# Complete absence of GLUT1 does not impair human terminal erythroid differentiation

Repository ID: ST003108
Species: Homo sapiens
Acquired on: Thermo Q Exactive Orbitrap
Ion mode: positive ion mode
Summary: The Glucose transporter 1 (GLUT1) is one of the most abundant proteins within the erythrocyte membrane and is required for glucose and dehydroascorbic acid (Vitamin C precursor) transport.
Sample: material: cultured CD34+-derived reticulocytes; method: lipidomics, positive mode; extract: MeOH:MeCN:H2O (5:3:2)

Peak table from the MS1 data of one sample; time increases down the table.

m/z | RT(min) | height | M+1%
186.149 | 1.47 | 1.5e4 | -
265.253 | 1.47 | 1.5e4 | -
264.268 | 1.49 | 1.3e5 | 19
590.426 | 1.49 | 9.5e4 | -
498.400 | 1.49 | 8.3e4 | -
246.137 | 1.49 | 4.4e4 | -
402.238 | 1.49 | 4.1e4 | -
263.237 | 1.49 | 3.7e4 | -
362.245 | 1.49 | 3.7e4 | -
316.285 | 1.49 | 2.8e4 | -
578.309 | 1.49 | 2.6e4 | -
985.235 | 1.49 | 2.6e4 | -
413.232 | 1.49 | 2.3e4 | -
181.065 | 1.49 | 2.3e4 | -
528.294 | 1.49 | 2.2e4 | -
419.315 | 1.49 | 2.0e4 | -
299.164 | 1.49 | 1.9e4 | -
267.195 | 1.49 | 1.9e4 | -
174.113 | 1.49 | 1.7e4 | -
987.234 | 1.49 | 1.4e4 | -
546.400 | 1.51 | 7.7e4 | 32
176.139 | 1.51 | 3.4e4 | -
216.028 | 1.51 | 3.2e4 | -
237.149 | 1.51 | 2.9e4 | -
260.081 | 1.51 | 2.8e4 | -
293.247 | 1.51 | 2.6e4 | -
526.360 | 1.51 | 2.5e4 | -
262.150 | 1.51 | 1.7e4 | -
424.219 | 1.51 | 1.7e4 | -
676.234 | 1.51 | 1.4e4 | -
299.062 | 1.53 | 1.1e5 | -
341.109 | 1.53 | 8.5e4 | -
558.379 | 1.53 | 8.5e4 | -
502.374 | 1.53 | 6.7e4 | -
485.289 | 1.53 | 4.8e4 | -
318.300 | 1.53 | 2.7e4 | -
198.149 | 1.53 | 1.6e4 | -
183.138 | 1.53 | 1.5e4 | -
230.175 | 1.53 | 1.4e4 | -
616.177 | 1.55 | 9.3e4 | -
574.316 | 1.55 | 5.0e4 | -
642.342 | 1.55 | 4.9e4 | 51
319.227 | 1.55 | 4.0e4 | -
337.274 | 1.55 | 2.8e4 | -
227.164 | 1.55 | 1.7e4 | -
1021.305 | 1.55 | 1.4e4 | -
483.273 | 1.58 | 1.1e5 | -
403.232 | 1.58 | 6.9e4 | -
688.520 | 1.58 | 6.9e4 | -
458.347 | 1.58 | 4.8e4 | -
490.316 | 1.58 | 3.6e4 | -
199.169 | 1.58 | 3.3e4 | -
524.275 | 1.60 | 8.8e4 | -
644.494 | 1.60 | 8.5e4 | 43
353.352 | 1.60 | 7.2e4 | -
369.125 | 1.60 | 4.3e4 | -
414.321 | 1.60 | 2.8e4 | -
907.260 | 1.60 | 2.0e4 | -
267.232 | 1.60 | 1.9e4 | -
140.996 | 1.60 | 1.6e4 | -
277.144 | 1.60 | 1.6e4 | -
177.127 | 1.60 | 1.5e4 | -
600.468 | 1.62 | 1.2e5 | 32
508.340 | 1.62 | 7.1e4 | -
272.258 | 1.62 | 4.3e4 | -
468.346 | 1.62 | 4.3e4 | -
218.107 | 1.62 | 3.0e4 | -
283.226 | 1.62 | 2.6e4 | -
215.164 | 1.62 | 1.5e4 | -
267.123 | 1.64 | 1.3e5 | -
323.185 | 1.64 | 8.7e4 | -
702.399 | 1.64 | 4.0e4 | 48
746.562 | 1.64 | 2.7e4 | -
211.169 | 1.64 | 1.6e4 | -
702.536 | 1.66 | 4.7e4 | -
674.218 | 1.66 | 2.0e4 | -
282.279 | 1.69 | 4.8e4 | -
463.316 | 1.69 | 4.5e4 | -
415.320 | 1.69 | 4.0e4 | -
183.078 | 1.69 | 3.3e4 | -
906.259 | 1.69 | 2.4e4 | -
614.483 | 1.71 | 1.1e5 | 36
184.073 | 1.71 | 7.6e4 | -
658.510 | 1.71 | 6.6e4 | -
580.325 | 1.71 | 4.2e4 | -
408.362 | 1.71 | 4.0e4 | -
445.292 | 1.71 | 3.9e4 | -
218.070 | 1.71 | 3.1e4 | -
204.114 | 1.71 | 2.8e4 | -
263.134 | 1.71 | 2.7e4 | -
241.122 | 1.71 | 2.2e4 | -
433.254 | 1.71 | 2.2e4 | -
192.110 | 1.71 | 1.9e4 | -
158.154 | 1.71 | 1.8e4 | -
363.310 | 1.73 | 1.0e5 | -
380.337 | 1.73 | 9.8e4 | -
678.433 | 1.73 | 7.1e4 | 39
221.154 | 1.73 | 5.8e4 | -
474.271 | 1.73 | 4.3e4 | -
285.242 | 1.73 | 3.7e4 | -
341.305 | 1.75 | 1.1e5 | -
538.315 | 1.75 | 9.1e4 | -
439.342 | 1.75 | 6.9e4 | -
762.457 | 1.75 | 3.3e4 | -
300.290 | 1.75 | 2.9e4 | -
414.358 | 1.77 | 9.7e4 | -
339.289 | 1.77 | 7.5e4 | -
620.392 | 1.77 | 4.1e4 | -
311.104 | 1.77 | 4.1e4 | -
620.429 | 1.77 | 2.6e4 | -
465.333 | 1.77 | 2.2e4 | -
503.334 | 1.77 | 2.1e4 | -
555.176 | 1.77 | 1.6e4 | -
346.331 | 1.79 | 7.1e4 | -
421.225 | 1.79 | 3.0e4 | -
720.408 | 1.79 | 2.5e4 | -
421.352 | 1.79 | 1.8e4 | -
578.345 | 1.82 | 1.2e5 | -
706.452 | 1.82 | 1.2e5 | 40
367.336 | 1.82 | 1.0e5 | -
634.408 | 1.82 | 1.0e5 | -
580.361 | 1.82 | 7.8e4 | -
502.290 | 1.82 | 5.1e4 | -
297.082 | 1.84 | 1.1e5 | -
336.326 | 1.84 | 6.2e4 | -
445.120 | 1.84 | 5.5e4 | -
377.326 | 1.84 | 5.2e4 | -
222.005 | 1.84 | 2.0e4 | -
415.281 | 1.84 | 1.8e4 | -
237.221 | 1.84 | 1.8e4 | -
548.371 | 1.86 | 9.7e4 | -
731.484 | 1.86 | 9.3e4 | 57
410.374 | 1.86 | 9.0e4 | -
352.321 | 1.86 | 6.2e4 | -
250.086 | 1.86 | 5.9e4 | -
459.307 | 1.86 | 2.7e4 | -
399.309 | 1.86 | 2.6e4 | -
443.334 | 1.86 | 2.5e4 | -
441.320 | 1.86 | 2.1e4 | -
139.112 | 1.86 | 1.6e4 | -
672.525 | 1.88 | 5.8e4 | -
421.271 | 1.88 | 5.7e4 | -
628.499 | 1.90 | 1.0e5 | 31
394.353 | 1.90 | 9.8e4 | 24
355.070 | 1.90 | 5.3e4 | -
609.394 | 1.90 | 4.1e4 | -
662.439 | 1.90 | 4.1e4 | -
498.438 | 1.90 | 3.9e4 | -
435.380 | 1.90 | 2.2e4 | -
177.080 | 1.90 | 2.1e4 | -
399.227 | 1.90 | 2.0e4 | -
381.167 | 1.90 | 1.6e4 | -
461.359 | 1.93 | 8.5e4 | -
589.327 | 1.93 | 7.0e4 | -
171.138 | 1.93 | 6.5e4 | -
536.371 | 1.93 | 6.2e4 | -
333.300 | 1.93 | 3.1e4 | -
344.316 | 1.93 | 2.5e4 | -
350.326 | 1.93 | 2.4e4 | -
199.180 | 1.93 | 2.2e4 | -
634.446 | 1.95 | 3.6e4 | -
312.362 | 1.97 | 1.1e5 | -
300.290 | 1.97 | 1.0e5 | -
676.454 | 1.97 | 8.4e4 | 46
417.335 | 1.97 | 5.3e4 | -
982.278 | 1.97 | 2.6e4 | -
636.458 | 1.99 | 4.7e4 | -
617.180 | 1.99 | 4.3e4 | -
297.279 | 1.99 | 3.2e4 | -
1178.208 | 1.99 | 2.9e4 | -
277.216 | 1.99 | 2.7e4 | -
220.028 | 1.99 | 2.4e4 | -
517.349 | 1.99 | 2.2e4 | -
263.237 | 1.99 | 2.2e4 | -
253.180 | 1.99 | 2.2e4 | -
353.341 | 2.01 | 6.2e4 | -
850.579 | 2.01 | 4.7e4 | -
263.160 | 2.01 | 3.3e4 | -
134.118 | 2.01 | 3.1e4 | -
491.349 | 2.01 | 2.4e4 | -
227.164 | 2.01 | 2.0e4 | -
151.097 | 2.01 | 2.0e4 | -
408.368 | 2.03 | 1.1e5 | -
713.473 | 2.03 | 1.1e5 | 51
830.551 | 2.03 | 7.2e4 | -
391.341 | 2.03 | 6.0e4 | -
493.363 | 2.03 | 3.3e4 | -
848.562 | 2.03 | 2.9e4 | -
260.154 | 2.03 | 2.6e4 | -
239.128 | 2.03 | 2.3e4 | -
197.154 | 2.03 | 2.3e4 | -
429.260 | 2.03 | 2.3e4 | -
334.186 | 2.03 | 2.1e4 | -
199.133 | 2.03 | 2.0e4 | -
156.102 | 2.03 | 1.9e4 | -
163.112 | 2.05 | 9.2e4 | -
341.175 | 2.05 | 7.1e4 | -
319.299 | 2.05 | 5.3e4 | -
212.201 | 2.05 | 3.9e4 | -
194.118 | 2.05 | 3.8e4 | -
